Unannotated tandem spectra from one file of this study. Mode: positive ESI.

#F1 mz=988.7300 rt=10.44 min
124.8701|46,264.2665|100
402.3078|56,404.4956|55
500.1756|66,628.5971|87
649.5123|61

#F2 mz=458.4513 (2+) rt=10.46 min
91.2913|11,230.5452|11
262.9058|100,305.3198|12
341.3494|16,375.2570|12
458.4490|62,727.9456|12
791.6249|13,825.9434|13

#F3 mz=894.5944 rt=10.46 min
172.0255|24,226.0920|27
249.8848|27,403.2130|26
425.3941|31,467.7773|24
598.3929|26,737.5414|51
796.6076|100

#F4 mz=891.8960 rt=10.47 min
62.9595|27,65.9469|26
341.3513|100,398.3065|37
421.5066|38,437.6706|30
500.6672|37,605.5908|96

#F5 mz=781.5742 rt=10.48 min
88.8905|12,93.1129|12
373.8549|13,390.3082|19
781.5814|100

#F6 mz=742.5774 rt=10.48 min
91.0724|28,92.8978|27
200.2457|29,223.0930|37
336.8529|36,351.2866|100
365.3046|45,432.9704|38
433.4365|35,567.4827|36

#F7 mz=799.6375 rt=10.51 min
57.0213|2,163.0841|3
184.0728|100,185.0759|10
408.9986|3

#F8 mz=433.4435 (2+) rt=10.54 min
71.0854|3,268.2993|10
296.8073|3,312.2884|12
314.3285|6,314.8313|3
341.3517|11,424.4380|7
424.9360|6,433.4423|100

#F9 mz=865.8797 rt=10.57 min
130.0849|15,341.3511|100
363.0720|15,386.1259|15
467.3898|15,480.7759|15
560.5327|16,579.5803|42
844.2383|17,865.8795|29

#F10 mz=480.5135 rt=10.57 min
150.1381|7,221.8755|8
234.1478|7,284.8877|14
480.5126|100

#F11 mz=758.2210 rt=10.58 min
149.0446|11,167.0545|14
239.0936|26,281.0494|13
299.0604|100,355.0684|32
359.0268|44,415.0347|31
429.0873|27,503.1063|26

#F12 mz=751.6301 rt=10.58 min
184.0729|100,185.0768|40
186.0772|19,262.7197|10
391.4707|12,532.3487|11
567.8001|12,646.2795|15

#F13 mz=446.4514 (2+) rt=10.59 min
268.2991|10,283.8024|3
296.8091|4,314.3280|8
338.3039|13,341.3514|12
437.4444|6,437.9420|7
446.4501|100,554.5969|3

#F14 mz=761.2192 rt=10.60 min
184.0728|47,239.0940|31
299.0603|100,300.0611|74
301.0582|72,302.0589|32
360.0273|30,361.0250|41
432.0862|27,506.1031|34

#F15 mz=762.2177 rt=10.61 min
184.0727|100,299.0608|2
301.0577|3

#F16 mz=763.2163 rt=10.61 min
184.0727|100,185.0761|13
301.0587|2

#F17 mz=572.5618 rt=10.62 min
142.9384|73,340.1081|100
350.9432|76,351.1946|86
431.7031|87,452.0291|80

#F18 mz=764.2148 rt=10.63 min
184.0727|100,185.0763|27
186.0770|9,299.0603|2
301.0581|6,302.0593|3

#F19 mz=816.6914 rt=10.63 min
184.0727|100,185.0760|6
186.0772|4

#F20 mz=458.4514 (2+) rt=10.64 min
71.6747|9,75.0968|10
118.6010|11,206.8666|11
262.9061|100,341.3505|25
429.1891|11,458.4480|35

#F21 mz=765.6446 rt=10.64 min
105.9632|6,184.0728|100
185.0765|38,186.0770|39
192.1110|7,216.8839|8
445.9990|9,513.3491|8
765.6393|20

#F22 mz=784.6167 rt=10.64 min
86.0962|44,109.0150|34
145.9695|40,146.9818|35
184.0736|52,187.9603|36
407.7880|40,579.5688|45
725.5397|100,784.6104|98

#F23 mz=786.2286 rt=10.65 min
86.0967|3,184.0726|100
194.0616|4,400.0754|4
478.3672|4,607.7073|4
645.5729|7,678.4329|4
754.5940|4

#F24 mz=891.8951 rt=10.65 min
84.0211|4,88.9838|4
338.3036|8,341.3511|100
605.5967|69,891.8915|45

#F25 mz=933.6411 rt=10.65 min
103.0583|28,121.1155|27
158.2084|30,652.5944|40
776.5868|67,835.6569|100

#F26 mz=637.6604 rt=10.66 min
53.9945|5,63.8678|6
77.7780|6,82.1988|6
91.2909|8,141.9567|7
271.5117|7,637.6574|100

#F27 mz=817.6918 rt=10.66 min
184.0726|100,185.0761|13

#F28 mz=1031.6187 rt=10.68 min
500.7442|30,776.5801|74
835.6578|100,942.3785|29
1029.5004|28

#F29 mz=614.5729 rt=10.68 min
54.0696|69,59.9396|69
63.9724|68,81.0800|94
85.0225|70,116.0192|80
185.0040|91,289.0251|81
428.4566|100

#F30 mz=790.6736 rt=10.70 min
184.0728|100,185.0761|3
186.0772|2

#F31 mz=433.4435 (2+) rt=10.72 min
71.0855|3,268.2990|13
296.8099|5,297.3089|3
312.2888|16,314.3281|7
341.3516|13,424.9345|8
433.4421|100,554.5994|4

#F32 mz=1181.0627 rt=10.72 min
313.2722|100,339.2878|50
532.7698|11,551.5000|20
577.5204|46,604.0638|11
678.0538|10,698.2011|10
995.3297|12,1172.8448|10

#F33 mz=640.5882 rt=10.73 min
50.6630|66,53.3948|65
136.6754|82,175.2809|82
541.0110|100,623.8298|95

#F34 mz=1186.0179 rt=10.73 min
167.1531|5,320.7670|6
503.0819|6,545.0381|5
591.4954|46,617.5079|100
758.2375|7

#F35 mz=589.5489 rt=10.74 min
264.0208|15,313.2733|29
314.2751|74,315.2781|100
316.2812|50,551.7317|19
554.5112|98

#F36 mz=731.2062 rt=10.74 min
240.9235|12,339.2850|48
340.2916|61,341.3505|14
392.2906|20,393.2938|15
433.9417|12,446.4503|63
446.9512|100,447.4561|12

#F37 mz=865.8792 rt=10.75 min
114.1083|25,127.8467|22
341.3500|98,579.5797|100
664.2021|27,707.3328|27
865.8685|69

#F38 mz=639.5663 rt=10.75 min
61.9620|27,63.0366|29
339.2863|63,340.2906|100
604.5359|95

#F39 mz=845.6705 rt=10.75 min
116.9083|10,184.0727|100
185.0759|25,186.0777|13
521.5422|11,531.1956|12
534.3132|12,749.6375|12

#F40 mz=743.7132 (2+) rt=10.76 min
110.7075|8,184.0727|13
215.4199|8,339.2849|10
367.3183|8,446.4500|84
446.9517|100,447.4511|11
760.9495|10,1342.0831|9

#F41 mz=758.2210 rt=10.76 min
167.0548|15,184.0722|14
239.0942|24,281.0500|17
299.0601|100,355.0677|31
359.0287|45,415.0336|27
429.0875|35,503.1025|29

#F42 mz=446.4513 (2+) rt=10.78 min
268.2983|10,296.8098|3
314.3283|7,338.3035|13
341.3509|11,437.4459|5
437.9420|7,438.4383|3
446.4501|100,554.5954|3

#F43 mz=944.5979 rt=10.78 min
139.0969|13,174.2008|14
224.8522|12,376.4341|14
462.6772|15,480.8179|15
661.6099|100

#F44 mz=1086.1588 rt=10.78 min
167.0539|62,300.3266|56
406.2845|65,431.4572|67
457.8399|78,534.9714|76
592.1864|88,596.2054|75
788.8855|100

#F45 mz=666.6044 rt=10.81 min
101.9482|69,169.0145|76
183.8971|77,192.1296|80
246.9140|97,312.3707|97
323.6578|77,355.4022|73
387.3982|69,482.7329|100

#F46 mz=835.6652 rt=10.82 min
70.9654|32,125.1552|37
161.9876|37,201.2496|40
314.0209|37,652.5958|74
776.5923|100,835.6572|94

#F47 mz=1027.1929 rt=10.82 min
73.0465|92,175.7911|45
239.0944|100,486.7823|45
723.5135|58,1006.3087|62

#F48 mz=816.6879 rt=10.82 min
184.0727|100

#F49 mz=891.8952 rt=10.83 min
83.1148|8,128.8306|10
174.1166|8,230.9482|10
341.3510|100,400.8787|10
605.5955|76,622.9949|11
891.9036|49

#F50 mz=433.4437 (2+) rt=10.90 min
66.4665|5,91.2918|8
268.2996|9,312.2881|12
314.3287|13,341.3530|16
424.4330|6,433.4417|100
559.5217|6,603.3486|7

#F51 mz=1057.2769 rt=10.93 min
118.9692|42,323.9234|40
352.9178|40,355.0676|100
356.0710|58

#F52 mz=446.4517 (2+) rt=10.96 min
268.2989|10,287.3047|3
296.8091|3,297.3106|3
314.3275|6,338.3040|14
341.3514|11,437.4446|5
437.9397|7,446.4501|100

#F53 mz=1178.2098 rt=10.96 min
94.8677|67,107.8437|68
155.8946|71,275.2097|95
716.6724|91,878.9546|100

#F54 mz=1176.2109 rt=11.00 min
140.9105|90,215.9090|76
231.8044|85,239.0938|100
307.9557|80,339.9833|84
726.8535|90

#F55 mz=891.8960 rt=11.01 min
82.9883|15,111.1336|17
341.3515|100,605.5940|76
871.0320|24,891.8997|41

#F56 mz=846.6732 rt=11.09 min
77.8819|9,122.1169|11
184.0731|100,359.4450|12
592.9844|18,622.3700|12
661.6052|31

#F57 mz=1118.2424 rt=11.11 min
92.6352|65,921.6416|100

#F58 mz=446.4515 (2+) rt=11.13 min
91.2923|6,268.2981|12
296.8093|9,314.3281|7
338.3040|20,341.3505|13
437.4504|6,437.9440|6
446.4501|100,615.1462|5

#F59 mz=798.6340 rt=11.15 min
56.0552|16,57.0503|17
65.9122|18,86.0961|33
146.9814|33,353.0624|20
593.5795|26,739.5537|100
765.5168|22,798.6274|72

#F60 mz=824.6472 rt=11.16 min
146.9819|29,299.0891|31
312.3127|25,511.1717|29
665.5952|31,744.3702|29
748.3625|30,765.5705|100
815.8014|30,824.6476|66

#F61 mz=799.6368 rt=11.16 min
74.8903|21,146.9815|31
229.9402|33,487.1898|29
517.1538|24,740.5596|100
799.6304|57

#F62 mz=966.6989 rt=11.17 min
90.3470|10,91.1397|12
91.2906|22,91.2956|19
94.2763|12,126.2552|11
165.6822|12,401.3036|14
689.6380|100,946.9550|16

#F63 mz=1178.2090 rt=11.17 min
200.0610|74,322.9748|79
528.7668|85,528.9018|93
594.1079|99,790.8667|87
804.9286|100,926.6323|95
1028.3795|90

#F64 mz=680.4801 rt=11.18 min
57.0058|12,159.0402|17
314.9802|19,551.3228|55
563.3090|20,607.3868|100
663.4512|80,673.8983|18

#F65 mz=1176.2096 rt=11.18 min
239.0933|80,294.2883|72
386.6748|67,534.9684|71
668.9500|90,742.9542|85
802.9351|78,965.0209|100

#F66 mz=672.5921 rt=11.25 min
79.0334|68,113.0294|67
122.9458|66,127.8891|72
204.2463|86,223.1476|79
242.0210|79,436.1059|100
477.1094|77,609.8667|84

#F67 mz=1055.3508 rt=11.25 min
224.1405|69,236.0234|66
239.0116|67,355.0655|79
356.0654|100,673.2595|90
697.7874|94

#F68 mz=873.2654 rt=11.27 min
72.9644|61,83.0794|67
139.9946|69,167.9730|85
181.0031|93,191.9372|87
801.0184|100

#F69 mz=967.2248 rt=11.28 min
71.9615|67,83.0275|76
141.9065|73,449.9785|78
468.1079|81,478.3055|92
548.1917|92,625.7866|86
653.8603|100,708.9255|88

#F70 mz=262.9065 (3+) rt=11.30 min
142.9479|16,164.9294|100
244.8952|19,262.9059|7
283.4529|8,395.8167|7
406.4818|7,476.3712|7
551.8222|7,649.9571|8

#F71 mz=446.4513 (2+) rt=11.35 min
83.2284|11,91.2939|21
133.2975|12,134.9727|12
167.0319|12,268.2991|15
341.3517|16,407.1097|13
446.4500|100,654.1607|16

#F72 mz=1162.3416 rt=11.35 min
237.0789|50,299.0629|70
355.0690|100,357.0701|44
359.0274|41,666.0697|43
865.2164|44,933.5360|43
1019.4611|45,1019.6793|43

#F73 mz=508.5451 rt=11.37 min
53.9893|2,56.0570|2
133.1109|2,281.9186|2
286.8615|2,356.7834|2
473.0378|2,508.5433|100

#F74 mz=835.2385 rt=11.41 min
286.7928|51,333.8813|58
346.6974|57,355.0690|100
356.0696|62,357.0661|55
371.0463|56,379.7327|52
443.0718|56,781.0378|64

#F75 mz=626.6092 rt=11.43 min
56.0558|60,73.8790|73
154.8819|78,298.3627|100
552.4016|84

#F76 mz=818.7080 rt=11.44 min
184.0727|100,185.0763|20
186.0771|12

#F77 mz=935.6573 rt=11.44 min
86.0960|24,313.8399|21
610.3376|21,649.5627|23
654.6093|37,731.4351|22
778.6077|97,820.6863|23
837.6855|100,856.6967|22

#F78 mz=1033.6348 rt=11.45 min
179.0265|23,480.6812|26
542.4958|25,553.7327|22
572.8928|26,605.3160|27
778.6006|69,832.6775|25
837.6691|100

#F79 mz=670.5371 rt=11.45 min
77.0101|20,143.1009|18
163.8676|20,167.0809|19
293.7202|25,313.2722|100
360.9929|23,525.9315|26
537.5230|95,641.1458|23

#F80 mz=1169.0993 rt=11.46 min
116.0224|14,168.8617|19
294.9510|17,313.2720|100
341.3051|71,537.5222|32
579.5313|86,807.0197|23
1093.8234|18

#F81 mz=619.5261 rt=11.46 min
57.0582|5,102.8535|6
136.8558|6,574.3860|6
619.5244|100

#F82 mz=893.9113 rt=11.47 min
119.9731|28,142.9138|31
160.0432|32,341.3514|100
344.2044|36,365.2461|31
607.6103|92,893.9026|54

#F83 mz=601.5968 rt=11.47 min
53.8275|42,70.2595|41
88.4663|42,91.2944|100
124.0854|50,134.2855|38
314.2766|75

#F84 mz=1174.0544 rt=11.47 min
97.8677|6,173.9775|7
396.7933|7,577.5129|46
619.5254|100,652.5421|8
674.1695|8,1039.5375|11

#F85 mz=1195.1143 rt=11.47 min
224.9500|15,228.2012|13
313.2720|100,341.3052|43
446.1731|13,563.5345|35
570.8622|16,579.5340|34
791.4517|16,939.2218|15

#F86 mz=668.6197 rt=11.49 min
57.0893|60,96.9451|78
191.9662|80,234.1178|86
327.9515|93,343.2311|100

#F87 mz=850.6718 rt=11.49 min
360.8849|15,510.4756|9
522.6865|8,775.8874|8
850.6713|100

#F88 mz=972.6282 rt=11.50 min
95.0076|14,224.8925|17
227.1633|15,419.2421|18
689.6407|100,796.0572|17

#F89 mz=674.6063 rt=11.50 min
80.7856|78,85.1314|76
90.7253|66,107.5491|80
150.2642|71,266.4658|82
280.1616|81,377.6024|89
381.1206|100,602.5533|85

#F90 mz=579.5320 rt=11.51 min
88.9352|15,95.0853|17
380.1739|15,417.2780|17
463.0879|17,534.8132|17
579.5323|100

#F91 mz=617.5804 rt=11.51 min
287.2083|18,314.2772|46
315.2791|32,316.2778|24
342.3077|22,343.3104|56
565.1259|18,582.5411|100
607.9937|21,614.8598|21

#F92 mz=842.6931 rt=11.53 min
107.8663|3,184.0727|100
185.0757|3,427.8457|3
842.6940|7

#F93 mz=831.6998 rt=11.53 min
79.0761|42,92.0720|43
99.0399|50,299.0642|60
355.0683|75,398.8454|53
633.6301|100

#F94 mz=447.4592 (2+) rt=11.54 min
74.0599|3,268.2995|13
314.3288|6,314.8284|4
340.3193|19,341.3525|10
438.4507|7,438.9517|6
439.4421|4,447.4574|100

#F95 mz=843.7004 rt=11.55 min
184.0727|100,185.0759|13
203.0506|5,229.2578|4
236.2560|4,248.9025|5
505.2838|5,703.5010|5
722.6166|4,843.7023|5

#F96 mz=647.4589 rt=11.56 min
50.9106|9,56.8990|8
102.0711|9,103.9539|10
137.1303|10,249.8183|9
474.5237|11,647.4520|100

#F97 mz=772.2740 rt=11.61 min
184.0723|67,221.0833|39
239.0944|84,295.1021|100
365.4435|36,366.8932|39
369.1194|88,574.7010|35
595.0101|46,625.7855|38

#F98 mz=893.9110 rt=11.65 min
88.0627|39,341.3498|100
607.6030|85,893.9014|51

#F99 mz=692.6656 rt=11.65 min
137.0250|14,223.1231|15
228.0880|14,264.2667|100
514.9366|19,630.6144|38

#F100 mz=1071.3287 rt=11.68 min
163.0590|33,221.2158|36
299.0622|47,353.1562|35
355.0688|100,795.5856|45

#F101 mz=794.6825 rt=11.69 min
63.9308|88,76.0677|81
79.1149|73,96.0585|82
130.8380|75,184.7781|84
250.1357|100,264.2679|92
342.8859|92,692.9070|92

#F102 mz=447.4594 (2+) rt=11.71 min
149.0225|4,268.2977|13
296.8096|5,314.3283|7
340.3192|15,341.3507|9
438.4515|11,438.9532|6
447.4577|100,554.6003|4

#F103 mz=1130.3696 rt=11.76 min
140.1458|86,161.8945|90
223.9942|84,303.0904|92
499.2547|100,533.8668|91
728.4732|90

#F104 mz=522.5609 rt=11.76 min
84.9950|8,100.8924|9
121.8956|10,126.9092|9
260.8917|10,269.1215|10
449.1841|10,522.5597|100

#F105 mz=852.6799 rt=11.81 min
86.0961|30,177.7847|20
522.1777|22,793.6118|100
852.6733|85

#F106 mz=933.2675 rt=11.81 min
89.9012|67,215.7890|81
235.9330|73,291.7430|76
294.1733|78,378.0170|94
437.9660|84,601.2089|100
757.9337|100,901.2509|99

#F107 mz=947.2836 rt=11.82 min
77.9409|70,85.0479|69
165.0918|73,175.1409|78
258.7224|68,291.2091|86
432.8196|100,453.7791|85
538.5901|90,765.4067|90

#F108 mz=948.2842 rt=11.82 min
73.0302|35,262.9056|45
299.9801|40,321.0981|49
360.8812|100,399.0646|44
740.4397|46

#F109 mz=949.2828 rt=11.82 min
152.8834|68,209.1030|79
236.1082|71,310.0787|73
416.9816|86,517.1450|83
585.1512|92,664.6180|100
719.9148|90,842.8644|99

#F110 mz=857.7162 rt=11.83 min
68.9246|3,84.0326|3
184.0726|100,185.0772|10
659.9863|5,840.2645|4
857.7102|6

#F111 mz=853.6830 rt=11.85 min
210.8305|37,515.0308|41
794.6017|100,826.8796|44
853.6728|72

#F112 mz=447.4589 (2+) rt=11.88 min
90.8136|7,91.2914|10
263.2801|7,264.8316|7
268.2983|18,340.3200|18
341.3526|11,447.4578|100
794.1226|8,889.3402|9

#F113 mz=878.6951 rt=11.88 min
132.9581|63,156.8305|47
184.0727|78,433.8828|51
454.9622|54,550.2212|68
781.6987|63,819.6243|82
878.6890|100

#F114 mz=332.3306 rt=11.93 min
91.0540|8,149.0591|30
332.3298|100

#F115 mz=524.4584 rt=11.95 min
56.0570|40,105.0696|75
116.0094|47,132.0919|49
145.1004|70,198.1391|60
253.1948|100,300.9584|47

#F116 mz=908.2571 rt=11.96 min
162.1873|45,184.0726|64
228.2368|57,278.1886|52
355.0681|65,357.0623|69
359.0262|66,429.0854|100
658.8788|69,897.0734|63

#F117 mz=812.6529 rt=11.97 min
95.1208|10,191.2360|10
197.0457|9,222.0602|10
289.8328|12,339.2878|100
474.3668|15,631.4905|13
781.8436|11

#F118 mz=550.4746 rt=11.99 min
144.0927|69,145.1011|71
209.2372|42,253.1947|63
268.2164|100,428.3326|44

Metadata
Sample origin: Homo sapiens
Acquired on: Thermo Q Exactive Orbitrap
Genotype: empty vector control
Material: prostate cancer cells
Extract: butanol-methanol 1:1
Strain: CWR22res
Sample: condition: CWR22res_EV; chromatography: Reversed phase; Acquity CSH C18 (100 x 2.1mm, 1.7um)
Data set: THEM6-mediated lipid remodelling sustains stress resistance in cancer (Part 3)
